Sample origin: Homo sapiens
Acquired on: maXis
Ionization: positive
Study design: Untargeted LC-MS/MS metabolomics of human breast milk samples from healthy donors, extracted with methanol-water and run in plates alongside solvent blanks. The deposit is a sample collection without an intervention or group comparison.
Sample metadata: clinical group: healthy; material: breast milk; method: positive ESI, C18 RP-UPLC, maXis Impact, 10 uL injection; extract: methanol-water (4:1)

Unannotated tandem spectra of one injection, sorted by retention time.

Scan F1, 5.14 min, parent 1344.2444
m/e | int
:-: | :-:
438.2337 | 1.00
439.2412 | 0.25
323.1695 | 0.20
226.1174 | 0.15
436.2525 | 0.12
565.2939 | 0.10
341.1804 | 0.10
381.2157 | 0.10
624.3691 | 0.09
286.1404 | 0.09
183.1497 | 0.08
1059.6130 | 0.08
399.2291 | 0.08
678.3831 | 0.08
366.2032 | 0.07
440.2385 | 0.07
268.1299 | 0.07
1060.6263 | 0.07
511.2881 | 0.06
905.4485 | 0.06
212.1362 | 0.06
325.1807 | 0.05
211.1454 | 0.05
1292.7175 | 0.05
267.1310 | 0.05
382.2181 | 0.05
1061.5925 | 0.04
339.2034 | 0.04

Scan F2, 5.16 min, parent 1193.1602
m/e | int
:-: | :-:
458.2604 | 1.00
226.1184 | 0.75
459.2629 | 0.36
381.2123 | 0.32
399.2223 | 0.29
436.2539 | 0.28
893.5018 | 0.24
268.1309 | 0.23
327.1635 | 0.20
440.2503 | 0.19
286.1408 | 0.16
668.3985 | 0.16
507.2268 | 0.14
598.3063 | 0.13
198.1232 | 0.12
894.5193 | 0.12
323.1701 | 0.11
183.1495 | 0.11
400.2263 | 0.10
697.3698 | 0.10
211.1437 | 0.10
669.3975 | 0.09
437.2560 | 0.09
185.0918 | 0.08
905.4368 | 0.08
233.1515 | 0.08
1060.9124 | 0.08
508.2254 | 0.07

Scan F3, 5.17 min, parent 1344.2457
m/e | int
:-: | :-:
438.2339 | 1.00
226.1189 | 0.49
439.2393 | 0.34
323.1794 | 0.29
624.3784 | 0.27
341.1823 | 0.22
339.2034 | 0.20
511.2795 | 0.18
400.2374 | 0.17
342.1857 | 0.16
436.2569 | 0.16
268.1295 | 0.15
470.2506 | 0.15
399.2241 | 0.14
1330.7136 | 0.13
1061.6008 | 0.12
388.1669 | 0.12
305.1573 | 0.12
1059.6116 | 0.12
183.1470 | 0.12
240.0975 | 0.11
371.2295 | 0.11
309.1518 | 0.10
354.1817 | 0.10
1330.5103 | 0.10
697.3790 | 0.10
598.3023 | 0.10
1324.9200 | 0.09

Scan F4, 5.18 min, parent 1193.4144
m/e | int
:-: | :-:
226.1176 | 1.00
458.2612 | 0.65
286.1389 | 0.47
268.1278 | 0.33
381.2118 | 0.32
399.2222 | 0.31
436.2554 | 0.31
183.1475 | 0.29
211.1418 | 0.23
198.1247 | 0.17
893.5079 | 0.17
327.1628 | 0.17
459.2619 | 0.15
440.2546 | 0.15
507.2241 | 0.14
323.1709 | 0.14
339.2006 | 0.13
227.1202 | 0.12
624.3746 | 0.12
598.2992 | 0.11
400.2247 | 0.11
437.2610 | 0.10
1059.6204 | 0.10
511.2852 | 0.10
487.2733 | 0.10
1143.6614 | 0.09
354.1792 | 0.09
668.3980 | 0.09

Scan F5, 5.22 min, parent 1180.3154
m/e | int
:-: | :-:
360.1947 | 1.00
226.1175 | 0.60
286.1402 | 0.50
183.1496 | 0.47
399.2239 | 0.42
211.1429 | 0.40
371.2303 | 0.36
1180.3123 | 0.36
381.2119 | 0.33
268.1313 | 0.30
421.2773 | 0.23
263.1393 | 0.23
488.2601 | 0.21
327.1636 | 0.20
185.0905 | 0.20
507.2173 | 0.19
905.4819 | 0.18
508.2229 | 0.18
511.2792 | 0.17
354.1744 | 0.16
324.2215 | 0.15
361.1954 | 0.14
323.1713 | 0.14
436.2543 | 0.14
187.1423 | 0.14
1059.6140 | 0.14
946.5377 | 0.13
437.2482 | 0.12

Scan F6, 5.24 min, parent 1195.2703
m/e | int
:-: | :-:
226.1182 | 1.00
436.2577 | 0.87
286.1400 | 0.86
381.2140 | 0.83
268.1323 | 0.67
399.2211 | 0.62
323.1680 | 0.50
211.1439 | 0.49
624.3689 | 0.49
1143.6552 | 0.45
327.1639 | 0.42
598.3053 | 0.40
371.2296 | 0.38
470.2401 | 0.36
197.1253 | 0.33
511.2856 | 0.32
183.1485 | 0.29
1059.6167 | 0.28
269.1341 | 0.25
905.4820 | 0.25
198.1259 | 0.24
437.2639 | 0.24
572.3296 | 0.23
354.1741 | 0.23
552.3080 | 0.22
280.1640 | 0.22
970.5269 | 0.22
408.2607 | 0.21

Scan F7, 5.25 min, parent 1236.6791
m/e | int
:-: | :-:
341.1804 | 1.00
226.1187 | 0.95
436.2513 | 0.28
286.1408 | 0.25
268.1280 | 0.24
533.3116 | 0.21
381.2145 | 0.21
905.4860 | 0.20
227.1180 | 0.18
323.1734 | 0.18
1059.6064 | 0.16
183.1476 | 0.16
598.3002 | 0.15
906.4846 | 0.15
511.2828 | 0.15
470.2423 | 0.14
199.1090 | 0.13
185.0894 | 0.13
408.2608 | 0.13
697.3674 | 0.12
342.1847 | 0.12
947.5384 | 0.12
399.2213 | 0.11
101.0693 | 0.11
211.1442 | 0.11
887.4695 | 0.10
1060.6171 | 0.10
764.9232 | 0.09

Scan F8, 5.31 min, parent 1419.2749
m/e | int
:-: | :-:
737.4025 | 1.00
738.3999 | 0.46
415.2332 | 0.25
183.1474 | 0.14
226.1167 | 0.14
624.3722 | 0.13
323.1689 | 0.13
436.2536 | 0.12
399.2263 | 0.10
381.2110 | 0.10
416.2327 | 0.10
598.2931 | 0.10
371.2325 | 0.10
533.3005 | 0.09
739.4012 | 0.09
511.3084 | 0.08
1293.0530 | 0.07
543.2914 | 0.07
1060.6326 | 0.07
286.1556 | 0.07
1407.7064 | 0.06
257.1212 | 0.06
268.1243 | 0.06
419.2257 | 0.06
828.3825 | 0.06
721.4326 | 0.06
408.2611 | 0.06
511.2761 | 0.06

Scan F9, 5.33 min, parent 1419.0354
m/e | int
:-: | :-:
737.3974 | 1.00
738.3979 | 0.47
415.2309 | 0.37
323.1677 | 0.27
226.1185 | 0.22
211.1412 | 0.21
381.2115 | 0.19
533.3126 | 0.17
268.1314 | 0.16
436.2516 | 0.16
1059.6196 | 0.16
739.4004 | 0.16
183.1472 | 0.15
624.3794 | 0.14
511.2860 | 0.13
416.2284 | 0.10
1293.0482 | 0.10
399.2185 | 0.10
535.3151 | 0.10
324.1830 | 0.09
546.2313 | 0.08
198.1312 | 0.08
850.4720 | 0.08
339.2436 | 0.08
1060.6179 | 0.08
534.3091 | 0.07
625.3715 | 0.07
441.2552 | 0.07

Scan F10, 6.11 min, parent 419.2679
m/e | int
:-: | :-:
265.1319 | 1.00
247.1207 | 0.58
229.1106 | 0.17
283.1430 | 0.14
211.1002 | 0.10
248.1240 | 0.08
266.1354 | 0.06
419.2690 | 0.04
267.1403 | 0.03
230.1164 | 0.03
401.2587 | 0.02
249.1267 | 0.02
266.1670 | 0.02
265.0966 | 0.01
212.1011 | 0.01
211.0349 | 0.01
167.0180 | 0.01

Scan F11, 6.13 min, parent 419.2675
m/e | int
:-: | :-:
265.1317 | 1.00
247.1216 | 0.75
229.1105 | 0.15
211.0994 | 0.13
283.1428 | 0.11
266.1346 | 0.10
248.1235 | 0.06
230.1108 | 0.03
267.1336 | 0.03
149.0091 | 0.02
401.2554 | 0.02
288.1482 | 0.02
265.0847 | 0.02
247.2866 | 0.02
212.1054 | 0.01
383.2393 | 0.01
278.0865 | 0.01
338.1339 | 0.01
254.9124 | 0.01
399.0992 | 0.01
274.8222 | 0.01
301.0731 | 0.01
178.0819 | 0.01
181.0375 | 0.01
144.0116 | 0.01
211.1322 | 0.01
247.1788 | 0.01
247.2025 | 0.01

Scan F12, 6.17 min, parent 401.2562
m/e | int
:-: | :-:
265.1304 | 1.00
211.0966 | 0.26
247.1179 | 0.25
229.1103 | 0.14
249.1500 | 0.11
283.1407 | 0.09
266.1370 | 0.08
99.0156 | 0.07
111.1133 | 0.07
225.1278 | 0.07
264.9103 | 0.06
202.8984 | 0.06
113.9651 | 0.06
383.1398 | 0.06
130.9980 | 0.06
243.1048 | 0.06
331.1669 | 0.06
114.9644 | 0.06
311.1020 | 0.06
223.2046 | 0.06
247.0794 | 0.06
289.9384 | 0.06
151.9799 | 0.05
309.8205 | 0.05
311.9629 | 0.05
169.0249 | 0.05
265.0626 | 0.05
337.1031 | 0.05

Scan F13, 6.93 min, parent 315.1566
m/e | int
:-: | :-:
275.1524 | 1.00
293.1651 | 0.55
257.1454 | 0.38
276.1543 | 0.17
149.0608 | 0.15
239.1292 | 0.12
271.1039 | 0.11
294.1663 | 0.10
291.1236 | 0.08
240.1349 | 0.07
272.1013 | 0.06
193.0206 | 0.05
191.0530 | 0.05
165.0291 | 0.05
105.0319 | 0.05
253.0852 | 0.05
269.0786 | 0.05
81.0700 | 0.04
142.9961 | 0.04
148.9613 | 0.04
269.1668 | 0.04
146.9751 | 0.04
277.1866 | 0.04
148.9869 | 0.04
243.1083 | 0.04
219.1696 | 0.04
110.9778 | 0.03
241.0452 | 0.03

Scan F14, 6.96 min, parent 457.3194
m/e | int
:-: | :-:
275.1530 | 1.00
293.1632 | 0.49
257.1407 | 0.22
239.1313 | 0.16
276.1550 | 0.10
311.1753 | 0.09
277.1858 | 0.08
294.1681 | 0.04
240.1351 | 0.02
259.1794 | 0.02
295.1704 | 0.02
353.2005 | 0.01
258.1417 | 0.01
316.1766 | 0.01

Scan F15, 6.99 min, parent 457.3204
m/e | int
:-: | :-:
275.1528 | 1.00
293.1620 | 0.44
257.1442 | 0.18
239.1317 | 0.13
276.1558 | 0.11
240.1370 | 0.06
311.1744 | 0.06
294.1674 | 0.04
258.1433 | 0.04
277.1818 | 0.03
341.2102 | 0.03
353.1997 | 0.02
177.0484 | 0.01
198.9727 | 0.01
293.1198 | 0.01
163.0659 | 0.01
316.1714 | 0.01
312.1792 | 0.01
214.9542 | 0.01
355.3578 | 0.01
335.1830 | 0.01

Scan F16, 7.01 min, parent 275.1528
m/e | int
:-: | :-:
275.1526 | 1.00
257.1432 | 0.30
239.1343 | 0.17
193.0761 | 0.04
133.0159 | 0.03
137.0621 | 0.03
110.0378 | 0.03
92.9848 | 0.03
107.0238 | 0.03
84.9579 | 0.03
125.0248 | 0.03
159.0896 | 0.03
235.0182 | 0.03
201.0760 | 0.02
110.0206 | 0.02
256.2582 | 0.02
122.0936 | 0.02
235.1750 | 0.02
141.0192 | 0.02
238.9334 | 0.02

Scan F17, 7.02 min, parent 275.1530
m/e | int
:-: | :-:
275.1511 | 1.00
257.1400 | 0.26
239.1351 | 0.25
258.1563 | 0.07
135.0094 | 0.04
108.9829 | 0.03
259.1437 | 0.03
147.0006 | 0.03
265.1061 | 0.03
175.1222 | 0.03
100.9900 | 0.03
255.1252 | 0.03
159.0339 | 0.03
249.1622 | 0.03
194.0724 | 0.03
264.9548 | 0.02
97.9636 | 0.02
207.0883 | 0.02
232.0952 | 0.02
233.1718 | 0.02
147.0273 | 0.02
219.1697 | 0.02
257.1073 | 0.02
237.0806 | 0.02
178.0759 | 0.02
198.0949 | 0.02
201.0808 | 0.02
273.1373 | 0.02

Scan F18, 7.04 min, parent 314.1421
m/e | int
:-: | :-:
275.1568 | 1.00
293.1621 | 0.76
149.0591 | 0.28
239.1313 | 0.21
257.1446 | 0.19
309.1348 | 0.18
271.1047 | 0.14
276.1526 | 0.12
95.0521 | 0.09
114.9830 | 0.08
291.1313 | 0.08
294.1828 | 0.08
255.1063 | 0.07
178.9804 | 0.07
201.0280 | 0.07
126.9436 | 0.07
250.8924 | 0.06
267.0808 | 0.06
135.1157 | 0.06
148.9634 | 0.06
171.0060 | 0.06
131.0013 | 0.06
258.1376 | 0.06
151.0249 | 0.06
158.9991 | 0.06
173.1284 | 0.06
253.0804 | 0.06
130.9823 | 0.06

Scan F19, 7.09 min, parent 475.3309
m/e | int
:-: | :-:
275.1524 | 1.00
294.1689 | 0.21
257.1406 | 0.20
293.1661 | 0.13
339.2230 | 0.09
279.0352 | 0.09
239.1314 | 0.08
258.1448 | 0.08
95.0914 | 0.08
294.3108 | 0.07
255.0997 | 0.07
353.1984 | 0.07
457.1870 | 0.07
185.0536 | 0.06
363.1692 | 0.06
220.8497 | 0.06
284.8631 | 0.06
321.1995 | 0.06
135.0273 | 0.06
391.0106 | 0.05
157.0132 | 0.05
246.9819 | 0.05
360.9801 | 0.05
311.9502 | 0.05
192.0684 | 0.05

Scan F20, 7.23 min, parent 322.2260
m/e | int
:-: | :-:
303.1833 | 1.00
267.1603 | 0.25
285.1766 | 0.23
167.0217 | 0.22
149.0089 | 0.20
223.0467 | 0.15
131.0018 | 0.12
304.1926 | 0.10
305.1903 | 0.10
185.0368 | 0.07
135.0050 | 0.05
112.9910 | 0.05
82.9769 | 0.05
98.9771 | 0.05
174.9934 | 0.05
150.0163 | 0.04
318.8958 | 0.04
95.0511 | 0.04
212.2072 | 0.04
286.1729 | 0.04
289.7986 | 0.04
164.0048 | 0.04
168.9887 | 0.04
241.0614 | 0.04
287.1556 | 0.04
185.0144 | 0.04
180.1154 | 0.03
265.1432 | 0.03

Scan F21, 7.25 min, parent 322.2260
m/e | int
:-: | :-:
303.1823 | 1.00
223.0468 | 0.30
285.1746 | 0.24
167.0230 | 0.16
112.0265 | 0.15
301.1614 | 0.13
149.0131 | 0.11
217.0782 | 0.10
203.0176 | 0.10
95.0882 | 0.08
117.0596 | 0.07
304.1871 | 0.07
267.1579 | 0.07
285.2325 | 0.07
295.0334 | 0.06
222.1908 | 0.06
98.9729 | 0.06
149.0363 | 0.06
223.2094 | 0.06
259.1308 | 0.06
262.9612 | 0.06
297.1087 | 0.06
207.0393 | 0.05
286.1776 | 0.05
163.1116 | 0.05
112.9905 | 0.05
240.1241 | 0.05
297.1718 | 0.05

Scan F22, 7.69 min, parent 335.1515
m/e | int
:-: | :-:
317.1783 | 1.00
140.9833 | 0.33
333.1508 | 0.33
318.1873 | 0.28
148.9876 | 0.20
151.0065 | 0.19
167.0003 | 0.17
170.9942 | 0.16
143.0012 | 0.15
142.9776 | 0.14
153.9908 | 0.13
331.1358 | 0.13
156.9920 | 0.13
257.1038 | 0.12
165.0017 | 0.12
171.0304 | 0.11
189.0004 | 0.11
181.0172 | 0.11
186.0138 | 0.10
281.1022 | 0.10
203.0218 | 0.10
152.9980 | 0.10
186.9897 | 0.09
130.9772 | 0.09
169.0127 | 0.09
168.0136 | 0.09
154.9642 | 0.08
189.0375 | 0.08

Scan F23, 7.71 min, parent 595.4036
m/e | int
:-: | :-:
335.1898 | 1.00
317.1803 | 0.65
336.1935 | 0.20
318.1835 | 0.13
301.2012 | 0.03
338.1825 | 0.03
337.1869 | 0.02
353.1927 | 0.02
358.2201 | 0.02
317.3517 | 0.01
265.2699 | 0.01
302.1991 | 0.01
319.1752 | 0.01
316.7580 | 0.01
146.9914 | 0.01
97.0175 | 0.01
200.9626 | 0.01
329.1633 | 0.01
412.3005 | 0.01
279.1319 | 0.01
541.7458 | 0.01

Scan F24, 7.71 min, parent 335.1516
m/e | int
:-: | :-:
317.1809 | 1.00
189.0042 | 0.48
170.9930 | 0.32
174.9900 | 0.31
140.9831 | 0.25
167.0000 | 0.23
165.0037 | 0.20
318.1828 | 0.20
143.0000 | 0.20
245.1056 | 0.19
116.9854 | 0.15
168.9939 | 0.14
186.9997 | 0.13
177.0209 | 0.12
139.0074 | 0.12
148.9897 | 0.12
201.0046 | 0.12
277.0931 | 0.11
155.0105 | 0.11
159.0072 | 0.11
179.0387 | 0.11
149.0128 | 0.11
110.9913 | 0.10
190.0320 | 0.10
151.0034 | 0.10
191.0043 | 0.10
279.0974 | 0.10
283.1079 | 0.10

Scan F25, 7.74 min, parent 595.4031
m/e | int
:-: | :-:
335.1887 | 1.00
317.1779 | 0.91
336.1938 | 0.27
318.1808 | 0.21
337.1975 | 0.06
301.2116 | 0.05
353.2031 | 0.05
319.2110 | 0.03
180.9756 | 0.03
299.1291 | 0.03
337.1624 | 0.03
353.1798 | 0.03
312.3326 | 0.03
243.1357 | 0.03
319.1499 | 0.03
346.1900 | 0.03
464.1341 | 0.02
149.0535 | 0.02
358.1932 | 0.02
355.2237 | 0.02
316.1894 | 0.02
176.9740 | 0.02
292.1303 | 0.02
311.1888 | 0.02
283.1423 | 0.02
123.1136 | 0.02
354.7104 | 0.02
303.1114 | 0.02

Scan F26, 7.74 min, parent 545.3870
m/e | int
:-: | :-:
335.1878 | 1.00
317.1786 | 0.93
336.1914 | 0.23
318.1807 | 0.10
319.1810 | 0.05
301.2039 | 0.04
256.0019 | 0.03
182.0319 | 0.03
314.1230 | 0.03
187.0581 | 0.03
162.9457 | 0.03
337.2294 | 0.03
520.3257 | 0.03
390.7971 | 0.02
333.1476 | 0.02
273.7048 | 0.02
369.2444 | 0.02
319.1488 | 0.02
337.1935 | 0.02
389.0222 | 0.02
319.3904 | 0.02
116.9871 | 0.02
193.0348 | 0.02
354.2386 | 0.02
407.7774 | 0.02
271.0811 | 0.02
384.9518 | 0.02
349.1324 | 0.02

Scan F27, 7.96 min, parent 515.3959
m/e | int
:-: | :-:
331.2147 | 1.00
223.0500 | 0.89
350.2560 | 0.85
387.2420 | 0.57
231.1442 | 0.57
405.2531 | 0.50
167.0219 | 0.48
313.2067 | 0.47
149.0105 | 0.40
350.7599 | 0.33
313.2747 | 0.25
351.2562 | 0.24
332.2195 | 0.24
388.2413 | 0.19
295.1937 | 0.18
131.0023 | 0.17
212.1353 | 0.14
112.0263 | 0.14
224.0518 | 0.12
275.2577 | 0.10
406.2570 | 0.09
185.0334 | 0.09
240.1482 | 0.09
95.0865 | 0.08
150.0174 | 0.08
352.7534 | 0.08
314.2033 | 0.08
369.2322 | 0.08

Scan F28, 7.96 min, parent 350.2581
m/e | int
:-: | :-:
331.2184 | 1.00
313.2036 | 0.35
313.2747 | 0.29
167.0218 | 0.26
149.0130 | 0.24
130.9988 | 0.23
223.0494 | 0.15
295.1920 | 0.14
332.2227 | 0.13
95.0861 | 0.10
314.2758 | 0.10
221.2225 | 0.08
239.2369 | 0.08
100.9889 | 0.06
223.0819 | 0.06
169.1632 | 0.06
185.0302 | 0.06
83.0839 | 0.06
169.0177 | 0.06
97.1098 | 0.06
333.2684 | 0.05
314.2033 | 0.05
173.1524 | 0.05
189.0462 | 0.05
142.1126 | 0.04
231.1352 | 0.04
257.2367 | 0.04

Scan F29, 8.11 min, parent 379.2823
m/e | int
:-: | :-:
379.2846 | 1.00
337.2054 | 0.26
189.0035 | 0.18
213.0383 | 0.17
171.0299 | 0.16
184.0650 | 0.13
143.0034 | 0.12
185.0241 | 0.12
172.0393 | 0.11
199.0238 | 0.10
155.9715 | 0.10
140.9846 | 0.10
355.2304 | 0.09
163.0148 | 0.09
197.0477 | 0.08
218.8714 | 0.07
149.0110 | 0.07
183.9902 | 0.07
186.9884 | 0.07
257.0672 | 0.07
185.0478 | 0.07
338.1671 | 0.07
171.0101 | 0.07
136.0721 | 0.07
119.0950 | 0.07
377.1946 | 0.07
258.1006 | 0.06
171.9945 | 0.06

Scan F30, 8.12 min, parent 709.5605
m/e | int
:-: | :-:
379.2827 | 1.00
353.2673 | 0.38
380.2848 | 0.31
354.2711 | 0.08
337.1668 | 0.07
426.3268 | 0.05
184.0726 | 0.03
140.0673 | 0.02
353.2320 | 0.02
427.3130 | 0.02
381.2878 | 0.02
365.1068 | 0.02
638.7150 | 0.02
188.9995 | 0.01
417.3252 | 0.01
203.0580 | 0.01
426.8212 | 0.01
417.8054 | 0.01
418.8219 | 0.01
388.2208 | 0.01
201.0460 | 0.01
355.2699 | 0.01
425.7102 | 0.01
221.0812 | 0.01
227.0375 | 0.01
528.4608 | 0.01
352.7284 | 0.01
351.7767 | 0.01
